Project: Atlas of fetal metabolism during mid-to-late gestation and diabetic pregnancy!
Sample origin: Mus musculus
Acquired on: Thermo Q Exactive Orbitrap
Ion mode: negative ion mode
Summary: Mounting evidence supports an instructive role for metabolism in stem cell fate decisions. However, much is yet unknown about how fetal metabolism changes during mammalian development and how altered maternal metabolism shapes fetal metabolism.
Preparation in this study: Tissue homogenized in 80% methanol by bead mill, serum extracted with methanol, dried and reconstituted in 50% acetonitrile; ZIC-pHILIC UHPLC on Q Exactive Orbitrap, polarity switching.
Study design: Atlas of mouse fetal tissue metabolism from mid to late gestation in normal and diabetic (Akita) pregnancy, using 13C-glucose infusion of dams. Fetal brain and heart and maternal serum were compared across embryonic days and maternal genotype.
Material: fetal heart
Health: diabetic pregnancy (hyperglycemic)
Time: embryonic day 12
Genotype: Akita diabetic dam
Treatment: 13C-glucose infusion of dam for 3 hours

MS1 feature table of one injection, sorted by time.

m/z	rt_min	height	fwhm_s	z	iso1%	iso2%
133.0286	9.27	2.3e5	23	-	-	-
689.9531	9.27	1.9e5	20	-	-	-
194.9551	9.27	1.9e5	27	-	-	-
298.0458	9.27	1.9e5	27	-	-	-
396.0222	9.27	1.3e5	24	-	-	-
787.9305	9.27	1.2e5	20	-	-	-
194.9530	9.27	1.1e5	27	-	-	-
292.9366	9.27	9.4e4	20	-	-	-
398.8856	9.27	9.1e4	24	-	-	-
162.9569	9.27	6.3e4	714	-	-	-
194.9068	9.27	5.8e4	33	-	-	-
804.7885	9.27	5.5e4	20	-	-	-
526.8240	9.27	5.3e4	27	-	-	-
806.7525	9.27	5.3e4	13	-	-	-
176.9590	9.27	5.0e4	20	-	-	-
615.9217	9.27	4.8e4	24	-	-	-
713.8984	9.27	4.2e4	20	-	-	-
93.0333	9.27	3.4e4	514	-	-	-
292.8542	9.27	2.8e4	17	-	-	-
132.9961	9.32	3.5e5	24	-	-	-
96.9796	9.32	3.3e5	20	-	-	-
133.0073	9.32	2.5e5	10	1	18	21
117.0090	9.32	2.4e5	13	-	-	-
200.9855	9.32	2.2e5	24	-	-	-
71.0125	9.32	1.7e5	13	-	-	-
194.9771	9.32	1.6e5	27	-	-	-
133.0174	9.32	1.6e5	30	-	-	-
238.9766	9.32	1.2e5	17	-	-	-
132.9711	9.32	1.1e5	24	-	-	-
133.9992	9.32	1.0e5	23	-	-	-
706.8128	9.32	9.1e4	24	-	-	-
275.0217	9.32	8.9e4	17	-	-	-
133.0061	9.32	8.9e4	20	-	-	-
132.9929	9.32	8.8e4	30	-	-	-
133.0352	9.32	8.5e4	10	-	-	-
133.0217	9.32	6.1e4	13	-	-	-
711.9352	9.32	5.9e4	20	-	-	-
276.0246	9.32	5.4e4	13	-	-	-
809.9112	9.32	4.5e4	24	-	-	-
328.9679	9.32	3.6e4	13	-	-	-
652.7549	9.32	3.2e4	17	-	-	-
907.8879	9.32	2.7e4	17	-	-	-
200.0024	9.32	2.5e4	59	-	-	-
510.8595	9.38	3.5e5	27	-	-	-
265.0424	9.38	2.9e5	27	-	-	-
266.9674	9.38	2.6e5	20	-	-	-
96.9590	9.38	2.5e5	17	-	-	-
454.9757	9.38	2.2e5	20	1	22	12
608.8363	9.38	1.9e5	27	-	-	-
480.9813	9.38	1.8e5	23	1	23	-
363.0193	9.38	1.5e5	23	-	-	-
360.0091	9.38	1.4e5	20	1	22	22
432.8558	9.38	1.3e5	37	-	-	-
96.9736	9.38	1.2e5	27	-	-	-
364.9440	9.38	8.5e4	17	-	-	-
632.7811	9.38	8.2e4	27	-	-	-
624.8000	9.38	7.9e4	27	-	-	-
269.9777	9.38	7.7e4	17	-	-	-
118.0125	9.38	7.7e4	20	-	-	-
601.9873	9.38	6.7e4	30	-	-	-
428.8562	9.38	6.1e4	27	-	-	-
194.9629	9.38	5.8e4	24	-	-	-
330.8701	9.38	5.3e4	37	-	-	-
137.0239	9.38	5.2e4	27	-	-	-
543.0294	9.38	5.2e4	17	-	-	-
738.9826	9.38	4.8e4	13	-	-	-
460.9957	9.38	4.7e4	24	-	-	-
203.0665	9.38	4.5e4	17	-	-	-
182.9802	9.38	3.8e4	27	-	-	-
78.9657	9.38	3.5e4	37	-	-	-
613.9577	9.38	3.4e4	24	-	-	-
250.0023	9.38	3.2e4	17	-	-	-
72.9917	9.38	3.2e4	20	-	-	-
515.9811	9.38	2.9e4	20	-	-	-
722.7787	9.38	2.7e4	24	-	-	-
182.9459	9.38	2.6e4	27	-	-	-
166.0653	9.38	2.3e4	30	-	-	-
474.8121	9.38	2.2e4	23	-	-	-
224.0823	9.38	2.2e4	458	-	-	-
216.9277	9.43	3.2e5	40	-	-	-
133.0077	9.43	2.3e5	20	-	-	-
262.0323	9.43	2.3e5	27	-	-	-
292.0429	9.43	2.3e5	20	-	-	-
293.0463	9.43	1.5e5	17	1	30	-
96.9720	9.43	1.5e5	33	-	-	-
132.9728	9.43	1.4e5	27	-	-	-
96.9945	9.43	1.2e5	23	-	-	-
171.9997	9.43	1.1e5	20	-	-	-
390.0197	9.43	1.1e5	17	-	-	-
190.9508	9.43	1.1e5	20	-	-	-
504.0107	9.43	9.0e4	37	-	-	-
534.8036	9.43	8.7e4	27	-	-	-
374.9469	9.43	6.2e4	20	-	-	-
406.0338	9.43	5.7e4	40	-	-	-
630.8183	9.43	5.4e4	20	-	-	-
552.9520	9.43	5.1e4	17	-	-	-
182.8993	9.43	4.1e4	43	-	-	-
330.8787	9.43	4.1e4	30	-	-	-
730.7578	9.43	3.9e4	20	-	-	-
728.7943	9.43	3.9e4	24	-	-	-
458.8526	9.43	3.5e4	27	-	-	-
457.9859	9.43	3.4e4	20	-	-	-
574.9343	9.43	3.0e4	14	-	-	-
262.9960	9.43	3.0e4	17	-	-	-
236.9916	9.43	2.7e4	23	-	-	-
418.0044	9.43	2.5e4	14	-	-	-
252.9732	9.43	2.3e4	17	-	-	-
296.0079	9.49	2.8e5	90	1	10	-
196.8940	9.49	1.3e5	23	-	-	-
484.9859	9.49	1.1e5	17	-	-	-
198.0035	9.49	9.4e4	23	-	-	-
391.0247	9.49	9.2e4	30	-	-	-
532.8417	9.49	6.4e4	17	-	-	-
276.9705	9.49	3.9e4	26	-	-	-
232.9020	9.49	3.4e4	43	-	-	-
146.0084	9.49	3.2e4	14	-	-	-
126.0185	9.49	3.0e4	13	-	-	-
428.8448	9.49	2.9e4	34	-	-	-
272.9474	9.49	2.8e4	24	-	-	-
160.0241	9.49	2.0e4	26	-	-	-
114.9568	9.49	1.9e4	364	-	-	-
304.9913	9.55	2.4e5	20	-	-	-
189.0508	9.55	1.8e5	20	-	-	-
182.9382	9.55	8.2e4	76	-	-	-
236.9022	9.55	8.2e4	63	-	-	-
352.8899	9.55	7.7e4	53	-	-	-
198.9170	9.55	7.7e4	43	-	-	-
434.8635	9.55	5.6e4	17	-	-	-
454.8377	9.55	5.1e4	20	-	-	-
417.0203	9.55	4.4e4	29	-	-	-
402.9677	9.55	4.3e4	17	-	-	-
255.9125	9.55	2.5e4	70	-	-	-
320.0465	9.55	2.1e4	23	-	-	-
246.9613	9.55	2.1e4	381	-	-	-
411.9951	9.60	9.5e4	23	-	-	-
356.9545	9.60	6.2e4	20	-	-	-
535.0362	9.60	5.7e4	17	-	-	-
663.0240	9.60	4.9e4	20	-	-	-
351.1044	9.60	3.8e4	17	-	-	-
184.0007	9.60	3.7e4	16	-	-	-
304.9819	9.60	3.4e4	29	-	-	-
466.9993	9.60	3.3e4	13	-	-	-
135.0440	9.60	3.1e4	439	-	-	-
394.8457	9.60	3.1e4	43	-	-	-
140.0706	9.60	1.9e4	222	-	-	-
723.9141	9.66	2.4e5	23	1	27	14
570.0636	9.66	2.2e5	20	-	-	-
701.9416	9.66	1.6e5	19	-	-	-
282.0201	9.66	1.3e5	20	2	35	-
258.9777	9.66	1.1e5	20	-	-	-
289.1153	9.66	9.8e4	20	-	-	-
821.8908	9.66	7.6e4	16	-	-	-
415.0360	9.66	5.7e4	19	-	-	-
739.8896	9.66	5.4e4	23	-	-	-
361.0096	9.66	4.5e4	29	-	-	-
285.0301	9.66	3.9e4	13	-	-	-
283.5252	9.66	3.3e4	16	-	-	-
328.9369	9.66	3.3e4	23	-	-	-
283.0234	9.66	3.0e4	16	-	-	-
154.9809	9.66	2.8e4	13	-	-	-
725.8862	9.66	2.8e4	19	-	-	-
682.9135	9.66	2.5e4	16	-	-	-
135.0334	9.66	2.5e4	16	-	-	-
135.0706	9.66	1.3e4	19	-	-	-
625.9352	9.71	3.1e5	26	1	32	23
152.0011	9.71	2.8e5	19	-	-	-
181.0134	9.71	2.0e5	23	-	-	-
264.4732	9.71	2.0e5	19	-	-	-
252.4904	9.71	1.9e5	19	2	18	-
543.9341	9.71	1.7e5	23	-	-	-
565.9604	9.71	1.5e5	19	2	44	-
500.9715	9.71	1.5e5	19	1	25	-
293.9689	9.71	1.4e5	26	-	-	-
511.0040	9.71	1.2e5	23	-	-	-
280.9815	9.71	8.8e4	23	-	-	-
276.9805	9.71	7.7e4	19	-	-	-
545.9673	9.71	7.1e4	19	-	-	-
197.0195	9.71	6.8e4	23	-	-	-
573.9478	9.71	6.7e4	13	-	-	-
346.9474	9.71	5.9e4	26	-	-	-
645.9218	9.71	5.8e4	23	-	-	-
203.0190	9.71	4.7e4	16	-	-	-
614.9492	9.71	4.7e4	16	2	40	-
312.4637	9.71	4.7e4	23	-	-	-
633.9258	9.71	4.6e4	16	-	-	-
95.0238	9.71	4.6e4	19	-	-	-
745.8950	9.71	4.3e4	39	-	-	-
674.9263	9.71	4.3e4	19	-	-	-
126.4978	9.71	4.0e4	19	-	-	-
528.4596	9.71	3.8e4	19	-	-	-
184.9889	9.71	3.8e4	56	-	-	-
78.9554	9.71	3.3e4	50	-	-	-
252.0182	9.71	3.3e4	20	-	-	-
207.0039	9.71	3.2e4	39	-	-	-
407.0082	9.71	3.0e4	16	-	-	-
390.9545	9.71	2.8e4	19	-	-	-
158.9189	9.71	2.2e4	13	-	-	-
532.9735	9.71	2.2e4	13	-	-	-
717.0752	9.71	2.2e4	26	-	-	-
636.9280	9.71	2.2e4	19	-	-	-
379.0182	9.71	2.1e4	13	-	-	-
270.0287	9.71	1.9e4	46	-	-	-
761.8701	9.71	1.7e4	29	-	-	-
281.2485	9.71	1.4e4	63	-	-	-
516.9721	9.76	2.6e5	19	2	38	-
134.0460	9.76	1.2e5	29	-	-	-
641.9115	9.76	1.1e5	23	-	-	-
536.0682	9.76	1.1e5	19	-	-	-
201.9807	9.76	8.4e4	19	-	-	-
570.9629	9.76	8.2e4	19	1	28	-
524.9607	9.76	8.0e4	16	-	-	-
505.8619	9.76	7.9e4	23	-	-	-
576.9493	9.76	7.6e4	19	2	54	-
284.9781	9.76	7.6e4	19	-	-	-
583.9651	9.76	5.1e4	22	-	-	-
406.0050	9.76	4.8e4	19	-	-	-
135.0120	9.76	4.2e4	32	-	-	-
584.9372	9.76	4.2e4	16	-	-	-
506.0380	9.76	4.0e4	19	-	-	-
622.9377	9.76	4.0e4	13	-	-	-
176.0190	9.76	3.8e4	19	-	-	-
770.4704	9.76	3.8e4	13	-	-	-
626.4401	9.76	3.7e4	16	-	-	-
346.0556	9.76	3.5e4	36	-	-	-
295.0239	9.76	3.4e4	56	-	-	-
308.9778	9.76	3.3e4	13	-	-	-
182.0201	9.76	3.1e4	36	-	-	-
561.9449	9.76	3.0e4	23	-	-	-
506.0478	9.76	2.4e4	16	-	-	-
171.0766	9.76	1.9e4	93	-	-	-
135.0234	9.76	1.9e4	13	-	-	-
362.0505	9.82	3.0e5	19	1	16	7
425.0803	9.82	2.0e5	19	1	21	-
319.0431	9.82	1.0e5	36	-	-	-
317.0987	9.82	8.9e4	16	-	-	-
647.9157	9.82	7.1e4	36	1	30	-
313.0346	9.82	7.1e4	53	-	-	-
415.0755	9.82	6.1e4	16	-	-	-
154.9975	9.82	5.9e4	22	-	-	-
549.9366	9.82	5.9e4	39	-	-	-
273.0130	9.82	5.4e4	13	-	-	-
523.0566	9.82	3.2e4	16	-	-	-
663.8933	9.82	3.0e4	36	-	-	-
587.9393	9.82	2.9e4	26	-	-	-
456.0209	9.82	2.8e4	13	-	-	-
164.9853	9.82	1.9e4	16	-	-	-
175.0351	9.87	3.5e5	19	-	-	-
198.9877	9.87	2.0e5	22	-	-	-
132.0290	9.87	1.5e5	26	-	-	-
176.0385	9.87	1.3e5	19	-	-	-
766.0177	9.87	9.4e4	16	1	33	-
467.0438	9.87	6.8e4	16	-	-	-
177.0420	9.87	6.0e4	19	-	-	-
183.0304	9.87	4.7e4	56	-	-	-
135.0103	9.87	3.0e4	39	-	-	-
210.0039	9.87	2.5e4	32	-	-	-
184.8936	9.87	2.2e4	53	-	-	-
840.0435	9.87	1.7e4	16	-	-	-
447.0313	9.87	1.6e4	20	-	-	-
241.0592	9.92	2.9e5	30	1	7	-
363.0193	9.92	1.9e5	19	-	-	-
360.0092	9.92	1.5e5	19	-	-	-
742.0679	9.92	1.3e5	19	1	32	-
454.9758	9.92	1.2e5	19	1	22	-
519.0513	9.92	1.2e5	13	1	37	-
416.9657	9.92	1.0e5	19	-	-	-
393.0074	9.92	7.7e4	19	-	-	-
525.0712	9.92	6.0e4	13	-	-	-
445.0149	9.92	5.5e4	16	-	-	-
215.0556	9.92	3.9e4	23	-	-	-
336.9995	9.92	3.3e4	20	-	-	-
362.0155	9.92	3.2e4	16	-	-	-
787.9941	9.92	3.0e4	13	-	-	-
309.5062	9.92	2.9e4	16	-	-	-
181.0248	9.92	2.7e4	60	-	-	-
222.0074	9.92	2.6e4	13	-	-	-
448.0243	9.92	2.4e4	13	-	-	-
396.0167	9.92	2.4e4	13	-	-	-
422.9856	9.92	2.1e4	13	-	-	-
220.9827	9.92	2.1e4	13	-	-	-
772.0384	9.92	1.9e4	13	-	-	-
332.8900	9.92	1.7e4	20	-	-	-
378.9808	9.98	8.0e4	23	-	-	-
201.1350	9.98	7.2e4	23	-	-	-
563.1122	9.98	6.2e4	13	-	-	-
262.9628	9.98	5.7e4	27	-	-	-
155.0087	9.98	5.3e4	20	-	-	-
476.9583	9.98	4.4e4	23	-	-	-
160.9610	9.98	3.5e4	23	-	-	-
339.0360	9.98	3.2e4	30	-	-	-
302.1469	9.98	2.9e4	13	-	-	-
342.9289	9.98	2.8e4	20	-	-	-
565.9164	9.98	2.4e4	33	-	-	-
281.0041	9.98	2.2e4	16	-	-	-
574.9362	9.98	2.1e4	16	-	-	-
223.0240	9.98	2.0e4	16	-	-	-
265.9729	9.98	1.9e4	17	-	-	-
385.0015	9.98	1.8e4	16	-	-	-
212.0194	9.98	1.6e4	16	-	-	-
377.0123	9.98	1.2e4	13	-	-	-
187.9948	10.03	2.1e5	27	-	-	-
285.0727	10.03	1.1e5	17	-	-	-
282.9624	10.03	1.0e5	23	-	-	-
349.0538	10.03	8.7e4	30	-	-	-
225.0147	10.03	7.6e4	27	-	-	-
314.8800	10.03	7.3e4	43	-	-	-
154.9740	10.03	7.2e4	20	-	-	-
274.1409	10.03	6.0e4	17	-	-	-
489.0757	10.03	6.0e4	17	-	-	-
461.0270	10.03	3.9e4	17	-	-	-
285.9722	10.03	3.0e4	23	-	-	-
208.0242	10.03	2.8e4	17	-	-	-
178.9024	10.03	2.2e4	56	-	-	-
165.0295	10.03	2.1e4	23	-	-	-
294.0286	10.03	1.9e4	17	-	-	-
370.9781	10.03	1.8e4	13	-	-	-
117.0545	10.03	1.6e4	344	-	-	-
326.9804	10.09	1.1e5	17	-	-	-
149.0080	10.09	8.2e4	23	-	-	-
118.9974	10.09	7.7e4	30	-	-	-
136.0141	10.09	4.9e4	23	-	-	-
209.0190	10.09	4.4e4	46	-	-	-
281.0701	10.09	4.2e4	17	-	-	-
272.9238	10.09	3.3e4	73	-	-	-
226.9413	10.09	2.2e4	21	-	-	-
235.0455	10.09	1.9e4	20	-	-	-
179.0091	10.09	1.8e4	30	-	-	-
306.9980	10.09	1.7e4	13	-	-	-
175.9457	10.09	1.5e4	27	-	-	-
174.9460	10.14	3.1e5	60	-	-	-
308.0573	10.14	1.5e5	87	-	-	-
402.0106	10.14	1.4e5	20	-	-	-
238.9101	10.14	5.5e4	23	-	-	-
180.9513	10.14	4.5e4	34	-	-	-
232.8930	10.14	4.1e4	30	-	-	-
254.8753	10.14	3.6e4	24	-	-	-
220.8992	10.14	3.3e4	23	-	-	-
330.9015	10.14	3.1e4	17	-	-	-
434.8639	10.14	2.2e4	14	-	-	-
134.9243	10.14	2.2e4	33	-	-	-
224.0195	10.14	2.1e4	24	-	-	-
358.8865	10.14	1.9e4	20	-	-	-
352.8516	10.14	1.7e4	14	-	-	-
247.0822	10.14	1.6e4	14	-	-	-
234.9258	10.14	1.6e4	17	-	-	-
206.0201	10.14	1.5e4	43	-	-	-
249.0150	10.14	1.2e4	27	-	-	-
146.0448	10.20	2.6e5	17	-	-	-
190.0349	10.20	2.5e5	17	-	-	-
387.0447	10.20	2.3e5	17	-	-	-
118.9503	10.20	1.7e5	80	-	-	-
271.0572	10.20	1.7e5	17	-	-	-
182.0087	10.20	1.4e5	21	-	-	-
158.9430	10.20	1.0e5	24	-	-	-
252.9241	10.20	9.7e4	23	-	-	-
136.9610	10.20	9.6e4	37	-	-	-
152.9260	10.20	8.8e4	87	-	-	-
288.0836	10.20	7.5e4	21	-	-	-
136.9484	10.20	6.4e4	30	-	-	-
172.9571	10.20	5.7e4	27	-	-	-
336.8872	10.20	5.7e4	23	-	-	-
192.9188	10.20	5.7e4	24	-	-	-
184.9671	10.20	4.9e4	27	-	-	-
194.9051	10.20	4.9e4	33	-	-	-
307.1510	10.20	4.6e4	33	-	-	-
196.9284	10.20	4.0e4	24	-	-	-
286.0131	10.20	3.9e4	27	-	-	-
176.9412	10.20	3.8e4	24	-	-	-
234.9133	10.20	3.8e4	23	-	-	-
224.9153	10.20	3.7e4	17	-	-	-
260.8922	10.20	3.2e4	20	-	-	-
276.8950	10.20	3.1e4	23	-	-	-
144.0292	10.20	2.7e4	14	-	-	-
216.9153	10.20	2.6e4	76	-	-	-
428.0156	10.20	2.4e4	17	-	-	-
312.8910	10.20	2.2e4	17	-	-	-
188.9387	10.20	2.0e4	17	-	-	-
454.8383	10.20	1.9e4	17	-	-	-
174.9170	10.20	1.9e4	21	-	-	-
294.9054	10.20	1.8e4	20	-	-	-
238.8976	10.20	1.8e4	20	-	-	-
249.9992	10.20	1.7e4	14	-	-	-
278.9204	10.20	1.6e4	14	-	-	-
256.9093	10.20	1.6e4	20	-	-	-
222.9144	10.20	1.5e4	14	-	-	-
643.1161	10.20	1.5e4	14	-	-	-
200.9427	10.20	1.4e4	17	-	-	-
184.0605	10.20	1.4e4	30	-	-	-
356.8981	10.20	1.4e4	17	-	-	-
330.0393	10.20	1.3e4	14	-	-	-
535.0837	10.26	2.2e5	17	2	48	-
338.0661	10.26	1.9e5	17	-	-	-
744.0834	10.26	7.3e4	21	1	25	-
168.9805	10.26	6.8e4	30	-	-	-
371.5380	10.26	3.8e4	17	-	-	-
356.3871	10.26	3.4e4	17	-	-	-
222.9992	10.26	2.4e4	21	-	-	-
140.9771	10.26	2.3e4	24	-	-	-
217.0713	10.26	2.2e4	21	-	-	-
154.0135	10.26	2.0e4	23	-	-	-
